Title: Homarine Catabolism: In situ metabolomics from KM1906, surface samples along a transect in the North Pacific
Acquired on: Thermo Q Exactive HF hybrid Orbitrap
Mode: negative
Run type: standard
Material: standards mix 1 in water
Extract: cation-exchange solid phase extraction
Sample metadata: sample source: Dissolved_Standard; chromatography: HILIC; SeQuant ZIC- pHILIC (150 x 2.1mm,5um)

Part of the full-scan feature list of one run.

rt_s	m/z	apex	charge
174	214.080	7.4e5	-
177	116.928	7.5e5	-
178	83.024	7.8e5	-
178	107.035	3.1e5	-
179	106.040	2.6e6	-
179	109.040	4.6e5	-
179	91.029	3.5e5	-
179	92.024	3.4e5	-
180	61.001	3.9e5	-
180	61.017	7.9e5	-
180	212.235	4.4e5	-
181	61.987	2.3e6	-
186	106.040	1.1e6	1
189	61.987	2.2e6	-
194	61.987	2.2e6	-
195	119.016	2.6e6	-
196	61.001	3.2e5	-
204	61.001	3.1e5	-
207	106.040	1.2e6	-
208	61.987	2.1e6	-
209	116.928	7.0e5	-
209	214.080	6.6e5	-
212	106.040	1.4e6	-
212	83.024	5.7e5	-
213	61.987	2.3e6	-
216	76.969	8.4e5	-
218	61.987	2.3e6	-
218	106.040	1.1e6	-
221	144.066	4.4e6	1
224	61.017	4.6e5	-
230	61.001	3.4e5	-
231	61.987	3.1e6	-
231	116.928	6.8e5	-
233	106.040	1.1e6	-
233	87.044	3.9e5	-
234	211.912	3.1e5	-
248	87.044	1.2e6	-
249	83.024	3.4e5	-
260	61.987	2.0e6	-
261	61.017	4.1e5	-
267	107.035	3.2e5	-
272	83.024	8.1e5	-
272	230.140	3.3e5	-
273	61.987	2.5e6	-
274	106.040	2.0e6	-
274	107.035	4.9e5	-
274	109.040	4.2e5	-
274	91.029	3.6e5	-
276	292.141	4.4e5	-
281	87.044	1.8e6	-
286	61.987	2.2e6	-
287	134.046	8.6e6	-
287	87.044	1.6e6	1
291	135.050	5.9e5	-
293	214.081	5.3e5	-
293	130.050	3.4e6	-
300	126.904	4.6e6	-
300	261.960	3.2e5	-
302	248.973	3.1e7	1
302	61.987	1.2e7	-
302	125.035	4.7e5	-
302	146.965	3.7e5	-
304	106.040	9.4e5	-
305	61.017	3.8e5	-
307	83.024	7.9e5	-
308	109.040	3.6e5	-
309	214.081	5.7e5	1
310	107.035	4.3e5	-
310	132.056	3.1e5	-
311	112.051	3.0e6	1
311	106.040	2.1e6	1
311	61.017	4.3e5	-
323	61.017	5.7e5	-
327	80.964	7.2e5	-
329	61.017	4.0e5	-
332	106.040	1.8e6	1
332	83.024	6.0e5	-
333	61.987	2.3e6	-
333	109.040	3.6e5	-
334	76.969	8.5e5	-
334	107.035	4.5e5	-
340	106.040	2.4e6	-
340	83.024	9.5e5	-
340	109.040	5.2e5	-
340	107.035	4.9e5	-
340	61.017	3.9e5	-
340	91.029	3.5e5	-
342	211.912	3.6e5	-
343	154.947	4.4e5	-
344	61.987	2.3e6	-
355	61.987	2.4e6	-
355	116.928	7.9e5	-
355	73.028	5.2e5	-
358	61.987	2.2e6	-
358	106.040	1.8e6	-
358	83.024	5.4e5	-
358	109.040	3.8e5	-
358	107.035	3.2e5	-
363	61.017	4.7e5	-
365	164.071	2.3e6	-
365	211.912	3.3e5	-
365	61.018	3.2e5	-
368	61.987	2.1e6	-
369	106.040	1.4e6	1
374	76.969	7.7e5	-
375	135.944	3.6e5	-
378	61.987	2.1e6	-
385	61.987	2.1e6	-
386	116.928	9.1e5	-
388	61.987	2.2e6	-
393	61.017	3.3e5	-
393	214.081	5.6e5	-
394	106.040	5.5e6	1
394	83.024	1.5e6	-
394	107.035	1.1e6	-
394	109.040	1.0e6	-
394	145.051	8.1e5	-
394	132.056	7.5e5	-
394	91.029	6.8e5	-
394	120.056	4.2e5	-
394	65.013	4.2e5	-
394	92.024	4.1e5	-
394	82.040	3.8e5	-
394	105.045	3.7e5	-
394	68.013	3.7e5	-
394	136.051	3.6e5	-
394	131.035	3.6e5	-
394	134.035	3.3e5	-
394	148.051	3.3e5	-
395	194.906	4.6e5	-
400	61.001	3.5e5	-
404	61.987	2.2e6	-
406	95.951	6.6e5	-
411	106.040	1.9e6	-
411	83.024	6.0e5	-
411	107.035	4.2e5	-
411	109.040	4.1e5	-
411	132.056	3.1e5	-
412	61.017	4.1e5	-
417	106.040	2.9e6	-
417	83.024	9.5e5	-
417	107.035	7.2e5	-
417	109.040	6.1e5	-
417	91.029	5.1e5	-
417	132.056	4.0e5	-
417	92.024	3.6e5	-
417	82.040	3.1e5	-
418	210.059	4.8e5	-
419	61.987	2.3e6	-
419	244.050	1.3e6	1
419	96.959	5.4e5	-
420	182.049	3.3e6	1
421	122.975	1.2e6	-
421	95.951	1.1e6	-
421	152.002	3.6e5	-
422	106.040	2.0e6	-
422	118.941	5.8e5	-
422	107.035	5.6e5	-
422	132.056	3.7e5	-
423	80.964	9.3e5	-
423	141.000	4.6e5	-
423	145.051	3.2e5	-
424	116.928	7.1e5	-
424	61.001	3.4e5	-
424	93.034	3.2e5	-
424	95.951	8.8e5	-
424	76.969	8.5e5	-
426	154.947	6.8e5	-
427	61.017	5.3e5	-
429	130.086	2.1e6	-
429	76.969	9.6e5	-
430	61.987	2.3e6	-
430	116.928	7.8e5	-
431	172.957	2.2e6	-
433	116.034	1.0e6	-
434	146.045	8.2e5	-
435	214.080	6.1e5	1
437	61.017	4.1e5	-
440	116.034	1.9e6	1
442	74.024	4.3e5	-
442	61.001	3.2e5	-
445	333.009	3.4e5	-
446	155.009	1.7e7	-
448	214.080	5.6e5	-
449	111.019	1.3e7	1
457	130.086	1.4e6	-
461	106.040	2.0e6	-
461	214.081	5.0e5	-
461	61.017	3.7e5	-
462	83.024	5.1e5	-
462	109.040	3.9e5	-
463	61.987	1.8e6	-
463	61.001	3.5e5	-
463	91.029	3.0e5	-
464	107.035	5.8e5	-
464	132.056	3.4e5	-
467	61.987	2.0e6	-
467	148.043	1.0e6	-
468	128.034	1.3e7	1
470	150.017	5.5e5	-
